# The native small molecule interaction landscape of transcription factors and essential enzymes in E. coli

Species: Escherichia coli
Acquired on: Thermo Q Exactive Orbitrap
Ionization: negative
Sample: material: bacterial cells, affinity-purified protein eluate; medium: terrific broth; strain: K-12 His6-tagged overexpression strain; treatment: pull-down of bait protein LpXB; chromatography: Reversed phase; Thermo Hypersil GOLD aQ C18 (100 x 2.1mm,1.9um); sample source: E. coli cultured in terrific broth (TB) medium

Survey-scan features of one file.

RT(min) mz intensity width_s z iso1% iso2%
0.77 297.959 1.7e4 27 - - -
0.77 191.019 1.6e4 6 - - -
0.77 311.223 1.4e4 5 - - -
0.77 216.033 1.3e4 32 - - -
0.77 180.066 1.2e4 36 - - -
0.77 164.034 1.2e4 18 - - -
0.77 163.024 1.0e4 6 - - -
0.77 193.050 9.5e3 8 - - -
0.77 207.065 9.0e3 9 - - -
0.79 205.071 3.5e4 6 - - -
0.79 203.055 1.8e4 9 - - -
0.79 202.071 1.6e4 15 - - -
0.79 245.102 1.2e4 12 - - -
0.79 151.987 1.1e4 10 - - -
0.79 221.102 9.9e3 28 - - -
0.83 244.874 7.1e4 5 - - -
0.83 390.832 5.7e4 6 - - -
0.85 281.877 1.1e5 5 - - -
0.85 306.859 1.1e5 5 - - -
0.85 346.851 1.1e5 5 - - -
0.85 280.880 9.9e4 5 - - -
0.85 321.870 9.8e4 4 - - -
0.85 386.844 7.7e4 4 - - -
0.85 244.905 7.5e4 4 - - -
0.85 284.867 7.0e4 5 - - -
0.85 320.872 5.9e4 4 - - -
0.85 178.933 4.5e4 5 - - -
0.87 134.972 1.0e5 4 - - -
0.89 169.031 1.3e5 7 - - -
0.93 292.827 1.6e5 5 - - -
0.93 126.055 1.5e5 6 - - -
0.93 203.055 1.4e5 5 - - -
0.93 177.076 1.4e5 6 - - -
0.93 267.108 9.6e4 5 - - -
0.95 288.778 1.7e5 5 - - -
0.95 175.060 1.7e5 7 - - -
0.95 236.865 1.7e5 5 - - -
0.95 235.082 1.6e5 5 - - -
0.95 165.018 1.6e5 7 - - -
0.95 128.034 1.6e5 5 - - -
0.95 187.060 1.5e5 6 - - -
0.95 251.113 1.5e5 5 - - -
0.95 160.060 1.5e5 7 - - -
0.95 294.824 1.5e5 5 - - -
0.95 231.087 1.4e5 5 - - -
0.95 281.124 1.3e5 5 - - -
0.95 178.906 1.3e5 5 - - -
0.95 249.098 1.2e5 5 - - -
0.95 169.050 1.2e5 5 - - -
0.95 156.102 1.2e5 5 - - -
0.95 126.018 1.1e5 5 - - -
0.95 184.061 1.1e5 5 - - -
0.95 219.087 1.1e5 5 - - -
0.97 140.107 1.6e5 9 - - -
0.97 228.124 1.4e5 6 - - -
0.97 227.092 1.2e5 5 - - -
0.99 202.886 1.7e5 7 - - -
0.99 142.930 1.6e5 7 - - -
0.99 215.092 1.6e5 11 - - -
0.99 117.054 1.6e5 8 - - -
0.99 277.129 1.4e5 6 - - -
0.99 381.119 1.4e5 5 - - -
0.99 259.119 1.1e5 5 - - -
1.05 145.086 1.3e5 8 - - -
1.11 576.836 1.7e5 12 - - -
1.13 834.716 1.7e5 10 - - -
1.18 449.843 1.4e5 13 - - -
1.18 253.927 1.3e5 15 - - -
1.20 224.915 1.6e5 34 - - -
1.22 370.872 1.7e5 21 - - -
1.22 436.844 1.5e5 19 - - -
1.22 860.701 1.3e5 8 - - -
1.22 460.842 1.2e5 8 - - -
1.22 203.986 1.2e5 14 - - -
1.22 269.958 1.0e5 13 - - -
1.22 124.982 8.3e4 15 - - -
1.24 222.915 1.7e5 15 - - -
1.24 167.037 1.1e5 14 - - -
1.24 233.102 8.1e4 29 - - -
1.26 264.908 1.5e5 27 - - -
1.26 145.086 7.0e4 64 - - -
1.28 138.889 8.1e4 8 - - -
1.30 147.065 7.8e4 32 - - -
1.32 165.076 1.5e5 36 - - -
1.32 331.893 4.4e4 7 - - -
1.34 119.034 6.2e4 405 - - -
1.36 159.102 5.6e4 386 - - -
1.36 185.970 5.3e4 16 - - -
1.40 131.070 9.8e4 272 - - -
1.40 350.838 5.4e4 27 - - -
1.40 112.998 5.4e4 73 - - -
1.40 191.107 4.0e4 317 - - -
1.40 324.859 4.0e4 26 - - -
1.40 218.985 3.9e4 53 - - -
1.40 149.023 3.8e4 344 - - -
1.42 198.936 7.2e4 30 - - -
1.42 390.831 7.2e4 20 - - -
1.42 267.123 6.3e4 24 - - -
1.42 173.117 4.6e4 351 - - -
1.42 163.039 4.3e4 387 - - -
1.44 122.023 8.8e4 459 - - -
1.44 116.070 4.4e4 72 - - -
1.44 186.938 3.5e4 11 - - -
1.46 190.943 3.8e4 24 - - -
1.46 138.909 3.3e4 29 - - -
1.46 772.243 3.2e4 6 - - -
1.48 231.087 1.1e5 28 - - -
1.48 284.867 1.1e5 34 - - -
1.48 185.044 4.8e4 13 - - -
1.48 136.039 4.1e4 359 - - -
1.48 203.055 3.6e4 11 - - -
1.50 214.108 8.1e4 24 - - -
1.50 135.944 3.3e4 13 - - -
1.52 178.902 1.3e5 50 - - -
1.52 119.024 3.9e4 59 - - -
1.52 289.129 3.8e4 20 - - -
1.52 113.034 3.7e4 339 - - -
1.52 130.058 3.0e4 71 - - -
1.56 200.092 1.5e5 29 - - -
1.56 244.874 1.2e5 39 - - -
1.56 245.102 4.4e4 20 - - -
1.56 259.118 3.9e4 21 - - -
1.56 261.134 3.6e4 6 - - -
1.56 114.935 2.6e4 9 - - -
1.56 1144.633 2.3e4 7 - - -
1.56 873.704 2.1e4 7 - - -
1.58 215.092 1.1e5 34 - - -
1.58 277.129 7.0e4 24 - - -
1.58 198.040 4.7e4 16 - - -
1.58 126.091 3.5e4 22 - - -
1.58 243.087 2.6e4 47 - - -
1.58 131.016 2.6e4 305 - - -
1.60 137.034 2.8e4 301 - - -
1.60 168.029 2.5e4 9 - - -
1.62 170.081 1.1e5 29 - - -
1.64 156.920 5.8e4 80 - - -
1.64 158.089 2.4e4 294 - - -
1.64 151.005 2.1e4 11 - - -
1.64 237.871 2.0e4 16 - - -
1.68 158.933 1.9e4 15 - - -
1.71 330.999 3.0e4 305 - - -
1.71 331.283 2.8e4 329 - - -
1.73 673.765 4.8e4 13 - - -
1.75 693.761 4.1e4 13 - - -
1.75 779.729 3.5e4 11 - - -
1.75 852.708 2.5e4 8 - - -
1.77 620.782 5.4e4 13 - - -
1.77 125.899 5.1e4 11 - - -
1.77 640.779 4.8e4 10 - - -
1.77 726.747 4.3e4 14 - - -
1.77 746.745 3.0e4 13 - - -
1.77 567.801 2.8e4 19 - - -
1.77 832.711 2.2e4 8 - - -
1.77 237.134 2.0e4 276 - - -
1.77 1030.643 2.0e4 8 - - -
1.77 109.028 1.7e4 14 - - -
1.79 408.854 1.0e5 19 - - -
1.79 562.798 8.9e4 32 - - -
1.79 799.725 3.4e4 8 - - -
1.79 1052.627 2.7e4 10 - - -
1.79 681.752 2.7e4 27 - - -
1.79 774.727 1.6e4 19 - - -
1.81 522.805 1.1e5 28 - - -
1.81 734.734 5.3e4 29 - - -
1.81 754.731 2.2e4 13 - - -
1.81 136.897 2.1e4 23 - - -
1.81 234.872 1.7e4 11 - - -
1.81 496.826 1.6e4 14 - - -
1.83 456.834 1.6e5 27 - - -
1.83 284.898 1.3e5 25 - - -
1.83 628.770 1.0e5 23 - - -
1.83 272.900 1.0e5 27 - - -
1.83 840.698 6.7e4 24 - - -
1.83 355.872 6.7e4 19 - - -
1.83 378.864 6.0e4 22 - - -
1.83 375.868 5.9e4 24 - - -
1.83 946.662 5.5e4 14 - - -
1.83 418.857 4.4e4 27 - - -
1.83 342.883 2.6e4 22 - - -
1.83 701.749 2.5e4 14 - - -
1.83 346.852 1.8e4 90 - - -
1.83 116.042 1.6e4 33 - - -
1.85 246.903 5.7e4 25 - - -
1.85 500.824 2.8e4 27 - - -
1.85 300.841 2.0e4 23 - - -
1.85 524.822 2.0e4 45 - - -
1.87 180.931 4.0e4 24 - - -
1.87 668.763 3.4e4 33 - - -
1.87 166.935 3.3e4 23 - - -
1.87 962.637 2.9e4 32 - - -
1.87 245.909 2.4e4 23 - - -
1.87 190.980 2.2e4 207 - - -
1.87 452.817 1.7e4 14 - - -
1.90 312.893 7.1e4 24 - - -
1.90 418.839 2.4e4 24 - - -
1.90 109.039 2.2e4 18 - - -
1.92 366.843 1.1e5 20 - - -
1.92 206.928 1.1e5 27 - - -
1.92 156.951 7.0e4 29 - - -
1.92 472.808 4.4e4 28 - - -
1.92 312.875 3.5e4 19 - - -
1.92 484.829 3.0e4 24 - - -
1.92 417.844 2.4e4 20 - - -
1.92 140.938 2.0e4 24 - - -
1.92 383.855 1.9e4 20 - - -
1.92 188.100 1.7e4 9 - - -
1.92 684.737 1.7e4 14 - - -
1.92 118.956 1.6e4 19 - - -
1.92 742.721 1.6e4 17 - - -
1.94 260.879 1.5e5 20 - - -
1.94 644.744 3.5e4 27 - - -
1.94 260.848 2.5e4 29 - - -
1.94 648.767 2.5e4 23 - - -
1.94 352.868 1.9e4 23 - - -
1.94 194.876 1.8e4 36 - - -
1.94 137.096 1.6e4 19 - - -
1.96 200.941 1.1e5 35 - - -
1.96 432.815 8.6e4 23 - - -
1.96 288.895 5.3e4 23 - - -
1.96 112.039 5.0e4 404 - - -
1.96 262.877 2.3e4 17 - - -
1.96 656.753 2.0e4 19 - - -
1.96 288.874 1.8e4 19 - - -
1.96 283.155 1.5e4 77 - - -
1.96 448.789 1.4e4 10 - - -
1.98 220.886 1.1e5 23 - - -
1.98 326.851 1.1e5 23 - - -
1.98 160.948 7.7e4 38 - - -
1.98 538.779 5.5e4 26 - - -
1.98 578.772 3.4e4 29 - - -
1.98 184.946 3.4e4 27 - - -
1.98 363.859 2.4e4 22 - - -
1.98 636.757 2.1e4 20 - - -
1.98 424.828 2.1e4 19 - - -
1.98 328.849 2.1e4 9 - - -
1.98 978.610 1.9e4 20 - - -
1.98 218.926 1.8e4 15 - - -
1.98 394.839 1.5e4 10 - - -
1.98 516.798 1.5e4 10 - - -
2.00 856.672 3.9e4 24 - - -
2.00 750.708 2.9e4 29 - - -
2.00 280.880 2.4e4 96 - - -
2.00 222.885 2.1e4 20 - - -
2.00 342.825 1.2e4 8 - - -
2.02 872.646 1.6e4 17 - - -
2.02 355.340 1.4e4 8 - - -
2.04 575.788 2.0e4 23 - - -
2.09 434.830 1.8e4 24 - - -
2.09 590.793 1.8e4 22 - - -
2.11 180.066 1.0e4 13 - - -
2.15 256.861 1.5e4 18 - - -
2.17 185.970 1.2e4 12 - - -
2.19 270.215 1.9e4 142 - - -
2.19 132.065 1.2e4 17 - - -
2.22 149.933 1.3e4 45 - - -
2.24 209.154 1.5e4 62 - - -
2.24 121.069 1.2e4 12 - - -
2.24 186.084 1.2e4 8 - - -
2.24 251.128 1.1e4 19 - - -
2.24 1281.972 1.1e4 9 - - -
2.24 134.045 1.1e4 10 - - -
2.24 129.029 1.0e4 9 - - -
2.26 123.055 1.2e4 10 - - -
2.26 701.749 1.1e4 5 - - -
2.28 191.070 1.4e4 10 - - -
2.30 172.974 1.1e4 9 - - -
2.30 160.909 9.5e3 12 - - -
2.32 306.859 2.1e4 83 - - -
2.32 200.894 1.9e4 81 - - -
2.32 167.107 1.5e4 72 - - -
2.32 242.883 1.5e4 31 - - -
2.32 117.045 1.3e4 24 - - -
2.32 142.899 1.2e4 30 - - -
2.32 241.071 1.1e4 6 - - -
2.37 240.887 3.4e4 79 - - -
2.37 281.878 2.3e4 90 - - -
2.37 192.925 2.0e4 90 - - -
2.37 138.889 1.4e4 10 - - -
2.37 270.889 1.4e4 14 - - -
2.39 193.923 1.3e4 46 - - -
2.39 149.096 1.3e4 40 - - -
2.41 214.189 1.1e4 18 - - -
2.43 162.981 1.0e4 10 - - -
2.45 270.812 8.1e4 251 - - -
2.45 214.908 2.5e4 78 - - -
2.45 120.080 1.1e4 9 - - -
2.49 125.899 2.1e4 10 - - -
2.49 321.870 1.5e4 44 - - -
2.49 285.134 1.4e4 50 - - -
2.49 285.271 1.2e4 27 - - -
2.52 178.071 4.9e4 100 - - -
2.52 224.077 3.1e4 83 - - -
2.52 239.059 1.5e4 56 - - -
2.52 134.024 1.2e4 8 - - -
2.52 116.024 1.1e4 36 - - -
2.52 160.068 1.0e4 10 - - -
2.52 132.995 1.0e4 8 - - -
2.52 198.936 9.7e3 10 - - -
2.54 215.905 3.1e4 79 - - -
2.54 159.084 1.9e4 54 - - -
2.56 211.170 1.6e4 101 - - -
2.56 309.170 1.2e4 30 - - -
2.56 205.086 1.2e4 19 - - -
2.60 233.190 2.6e4 301 - - -
2.62 1381.968 1.6e4 110 - - -
2.62 214.189 1.1e4 19 - - -
2.64 125.898 2.1e4 21 - - -
2.64 130.925 2.0e4 62 - - -
2.64 158.992 1.4e4 10 - - -
2.64 297.134 1.2e4 24 - - -
2.66 118.050 2.9e4 108 - - -
2.66 137.096 1.4e4 27 - - -
2.66 120.080 1.1e4 8 - - -
2.69 186.157 1.0e4 12 - - -
2.71 298.247 1.2e4 17 - - -
2.71 186.084 1.1e4 17 - - -
2.71 147.044 1.1e4 13 - - -
2.71 277.144 1.0e4 13 - - -
2.73 123.055 1.1e4 35 - - -
2.73 148.039 1.1e4 9 - - -
2.75 123.027 1.1e4 12 - - -
2.75 214.152 9.5e3 8 - - -
2.77 162.076 2.6e4 307 - - -
2.77 141.029 1.5e4 78 - - -
2.77 311.223 1.1e4 15 - - -
2.77 558.780 1.1e4 15 - - -
2.79 281.160 1.5e4 63 - - -
2.79 355.340 1.5e4 55 - - -
2.79 718.760 1.3e4 38 - - -
2.81 270.888 1.6e4 46 - - -
2.84 370.872 1.2e4 19 - - -
2.84 221.118 1.0e4 8 - - -
2.86 157.013 1.4e4 30 - - -
2.86 283.118 1.3e4 54 - - -
2.86 320.872 1.2e4 30 - - -
2.88 250.144 1.9e4 131 - - -
2.88 452.817 1.5e4 35 - - -
2.88 242.103 1.0e4 10 - - -
2.92 144.990 1.2e4 40 - - -
2.92 196.024 1.2e4 21 - - -
2.92 210.040 1.1e4 6 - - -
2.94 144.054 1.8e4 40 - - -
2.96 269.176 1.5e4 64 - - -
2.96 193.107 1.5e4 14 - - -
2.96 285.271 1.2e4 22 - - -
2.96 179.107 1.2e4 37 - - -
2.99 165.091 1.7e4 105 - - -
2.99 149.079 1.4e4 76 - - -
3.01 186.121 1.2e4 12 - - -
3.01 1281.976 1.2e4 5 - - -
3.03 161.035 2.0e4 124 - - -
3.03 251.128 1.3e4 42 - - -
3.03 123.027 1.1e4 15 - - -
3.05 125.899 4.0e4 21 - - -
3.05 269.078 2.5e4 27 - - -
3.05 158.992 1.6e4 21 - - -
3.05 164.034 1.1e4 14 - - -
3.07 227.986 1.6e4 41 - - -
3.07 226.071 1.5e4 37 - - -
3.07 300.018 1.5e4 27 - - -
3.07 286.002 1.3e4 27 - - -
3.07 204.087 1.3e4 35 - - -
3.07 840.699 9.6e3 6 - - -
3.09 117.044 1.7e4 29 - - -
3.09 132.065 1.5e4 42 - - -
3.09 121.069 1.2e4 8 - - -
3.09 267.160 1.1e4 8 - - -
3.11 157.032 2.9e4 31 - - -
3.11 110.035 1.5e4 38 - - -
3.14 107.049 1.2e4 10 - - -
3.14 149.096 1.2e4 10 - - -
3.16 264.908 1.4e4 46 - - -
3.18 125.899 5.9e4 10 - - -
3.18 152.985 1.2e4 18 - - -
3.20 240.124 1.6e4 15 - - -
3.22 261.098 1.5e4 21 - - -
3.22 263.113 1.4e4 19 - - -
3.24 225.185 2.0e4 159 - - -
3.24 188.100 1.9e4 165 - - -
3.26 259.082 1.6e4 35 - - -
3.26 226.108 1.3e4 26 - - -
3.26 198.113 1.2e4 6 - - -
3.28 125.899 6.6e4 6 - - -
3.28 170.045 4.4e4 49 - - -
3.28 146.081 3.5e4 331 - - -
3.28 247.082 1.6e4 27 - - -
3.28 245.066 1.4e4 33 - - -
3.28 157.013 1.3e4 17 - - -
3.31 235.118 2.1e4 99 - - -
3.31 150.956 1.9e4 90 - - -
3.31 181.013 1.4e4 18 - - -
3.31 154.013 1.1e4 31 - - -
3.31 269.175 1.1e4 10 - - -
3.31 237.087 1.1e4 9 - - -
3.33 114.055 3.0e4 326 - - -
3.33 169.069 1.6e4 37 - - -
3.35 231.123 1.3e4 19 - - -
3.37 128.070 2.3e4 233 - - -
3.37 109.028 1.5e4 142 - - -
3.37 258.134 1.4e4 23 - - -
